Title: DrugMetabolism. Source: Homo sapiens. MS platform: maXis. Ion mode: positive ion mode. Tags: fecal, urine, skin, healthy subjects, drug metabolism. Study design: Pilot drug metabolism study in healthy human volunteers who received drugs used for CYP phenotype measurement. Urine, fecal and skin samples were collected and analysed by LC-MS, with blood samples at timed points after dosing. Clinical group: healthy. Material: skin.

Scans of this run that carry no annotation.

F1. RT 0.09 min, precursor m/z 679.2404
# M/Z	rel. int.
622.042	50
619.186	57
586.878	42
581.420	42
394.826	51
367.137	71
366.138	170
365.137	999
338.107	108
337.108	507
337.071	41
319.156	60
271.916	42
234.086	55
197.078	41

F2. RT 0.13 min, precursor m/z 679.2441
# M/Z	rel. int.
618.665	40
606.913	40
568.232	43
367.134	56
366.139	200
366.090	62
365.139	999
338.103	76
337.104	394

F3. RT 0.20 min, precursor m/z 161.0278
# M/Z	rel. int.
161.026	999
156.031	49
151.042	73
151.015	49
149.068	47
149.027	38
143.032	42
142.135	53
140.009	67
136.973	33
135.068	58
134.037	54
133.034	233
132.979	53
129.052	49
115.020	89
113.005	64
105.039	38
86.989	35

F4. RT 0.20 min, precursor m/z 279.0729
# M/Z	rel. int.
279.073	999
269.086	134
258.933	92
257.974	238
252.069	110
251.074	162
249.964	98
239.075	140
234.958	617
232.926	89
230.921	140
216.950	550
207.049	199
206.949	116
200.049	119
198.949	89
183.030	131
181.036	147
163.023	92
149.056	162
135.080	86
84.953	119

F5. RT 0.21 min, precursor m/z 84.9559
# M/Z	rel. int.
84.956	999
84.905	31

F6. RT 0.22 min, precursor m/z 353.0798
# M/Z	rel. int.
353.079	234
327.019	55
317.055	71
306.963	50
300.919	63
299.969	50
288.913	52
281.993	50
259.016	75
250.950	50
227.035	53
224.983	48
219.021	96
216.946	115
206.078	53
203.051	999
176.112	58
175.056	718
175.030	58
146.016	50
141.072	47
90.974	133

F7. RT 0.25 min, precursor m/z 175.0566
# M/Z	rel. int.
175.056	999
167.021	13
159.074	114
158.091	10
157.044	9
149.028	7
149.010	9
147.013	11
146.998	7
141.998	7
140.023	11
133.035	7
131.000	22
130.097	9
128.984	9
128.067	7
128.019	10
118.079	9
116.068	18
114.051	14
113.065	11
103.019	6

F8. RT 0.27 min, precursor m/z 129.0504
# M/Z	rel. int.
129.049	999
124.020	48
119.014	85
117.036	88
112.085	42
111.032	33
110.011	39
108.033	80
106.028	34
105.040	41
104.010	33
103.027	49
100.046	36
97.025	45
92.002	38
86.991	50
86.026	31
85.025	65
85.009	47
84.042	182
83.044	44
82.008	32

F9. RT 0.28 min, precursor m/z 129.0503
# M/Z	rel. int.
129.050	999
127.092	50
118.918	85
115.029	107
112.082	60
109.023	60
101.003	79
99.043	66
94.042	97
84.042	289

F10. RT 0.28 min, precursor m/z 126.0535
# M/Z	rel. int.
126.051	999
119.015	67
111.027	94
109.045	131
108.042	382
107.030	50
106.013	82
99.019	107
97.034	45
84.956	99
81.068	94
81.029	164

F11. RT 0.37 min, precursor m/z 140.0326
# M/Z	rel. int.
140.034	999
124.045	75
122.038	81
122.020	141
121.037	518
113.018	46
112.029	101
100.023	83
94.014	55
93.030	58

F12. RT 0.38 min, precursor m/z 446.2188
# M/Z	rel. int.
389.106	88
338.100	93
332.963	61
328.973	88
327.003	76
314.973	76
302.968	93
272.972	79
263.071	117
261.105	61
256.876	58
247.089	73
233.073	190
185.018	88
184.074	88
169.017	102
149.057	126
135.076	58
133.102	123
132.100	999
130.016	58
86.095	129
